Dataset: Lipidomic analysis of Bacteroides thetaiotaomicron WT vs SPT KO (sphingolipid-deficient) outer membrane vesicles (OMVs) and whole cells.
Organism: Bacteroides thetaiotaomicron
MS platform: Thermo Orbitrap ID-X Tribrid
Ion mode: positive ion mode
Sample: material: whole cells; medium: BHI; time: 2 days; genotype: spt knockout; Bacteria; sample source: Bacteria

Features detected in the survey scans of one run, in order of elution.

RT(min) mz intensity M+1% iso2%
14.22 465.824 1.1e5 - -
14.22 621.782 1.0e5 - -
14.22 635.798 8.5e4 - -
14.22 864.707 7.3e4 - -
14.22 595.782 7.2e4 - -
14.22 494.866 7.0e4 - -
14.22 348.869 5.2e4 - -
14.22 765.756 5.0e4 - -
14.22 508.882 4.8e4 - -
14.22 663.770 4.6e4 - -
14.23 686.794 8.0e4 - -
14.23 373.910 6.1e4 - -
14.24 376.902 2.3e5 - -
14.24 232.928 1.3e5 - -
14.24 516.822 1.2e5 - -
14.24 802.737 6.2e4 - -
14.24 609.798 5.7e4 - -
14.24 604.791 2.4e5 - -
14.24 556.837 1.8e5 - -
14.24 362.885 1.6e5 - -
14.24 542.821 1.6e5 - -
14.24 646.780 1.1e5 - -
14.24 570.852 9.5e4 - -
14.24 492.842 8.3e4 - -
14.24 454.910 7.7e4 - -
14.24 878.723 7.3e4 - -
14.24 645.793 6.9e4 - -
14.24 573.806 5.8e4 - -
14.24 776.738 5.7e4 - -
14.24 503.868 5.5e4 - -
14.24 816.752 5.3e4 - -
14.24 584.868 4.6e4 - -
14.24 598.825 4.3e4 - -
14.25 256.965 1.7e5 - -
14.25 310.936 1.5e5 - -
14.25 390.917 1.3e5 - -
14.25 748.765 1.3e5 - -
14.25 672.779 9.2e4 - -
14.25 478.827 5.5e4 - -
14.25 580.814 4.3e4 - -
14.26 386.923 2.3e5 12 -
14.26 578.792 1.7e5 14 -
14.26 734.749 1.0e5 - -
14.26 506.858 5.9e4 - -
14.26 632.793 5.2e4 - -
14.26 324.952 5.1e4 - -
14.26 598.800 4.7e4 - -
14.26 906.696 4.5e4 - -
14.26 404.933 4.4e4 - -
14.26 516.880 2.1e5 13 -
14.26 440.894 2.0e5 - -
14.26 530.837 1.4e5 - -
14.26 274.975 1.1e5 - -
14.26 660.795 9.0e4 - -
14.26 646.838 7.3e4 - -
14.26 273.955 5.7e4 - -
14.26 625.786 5.6e4 - -
14.26 892.739 5.4e4 - -
14.26 682.751 5.0e4 - -
14.26 400.938 4.8e4 - -
14.26 614.808 4.2e4 - -
14.27 632.823 1.7e5 17 -
14.27 700.810 5.6e4 - -
14.27 852.724 4.8e4 - -
14.27 827.730 4.3e4 - -
14.27 739.757 4.2e4 - -
14.28 592.808 2.1e5 - -
14.28 232.928 1.1e5 - -
14.28 762.781 9.6e4 - -
14.28 708.750 7.8e4 - -
14.28 601.809 4.8e4 - -
14.28 697.772 4.6e4 - -
14.28 605.807 4.3e4 - -
14.28 722.766 8.0e4 - -
14.28 552.793 6.4e4 - -
14.28 243.952 5.3e4 - -
14.28 533.821 4.9e4 - -
14.28 567.814 4.6e4 - -
14.28 509.843 4.3e4 - -
14.29 202.934 5.3e4 - -
14.29 530.896 5.0e4 - -
14.30 736.781 6.3e4 - -
14.30 619.794 5.1e4 - -
14.30 287.970 4.6e4 - -
14.30 386.864 1.4e5 - -
14.30 336.886 5.7e4 - -
14.31 606.823 1.5e5 - -
14.31 696.766 5.9e4 - -
14.31 292.877 5.5e4 - -
14.31 956.684 4.5e4 - -
14.32 422.835 1.2e5 - -
14.32 566.808 8.8e4 - -
14.32 634.796 5.9e4 - -
14.32 790.753 5.7e4 - -
14.32 360.923 4.9e4 - -
14.32 490.822 5.0e4 - -
14.33 306.893 4.8e4 - -
14.34 674.811 5.3e4 - -
14.34 620.839 8.1e4 - -
14.34 350.902 6.9e4 - -
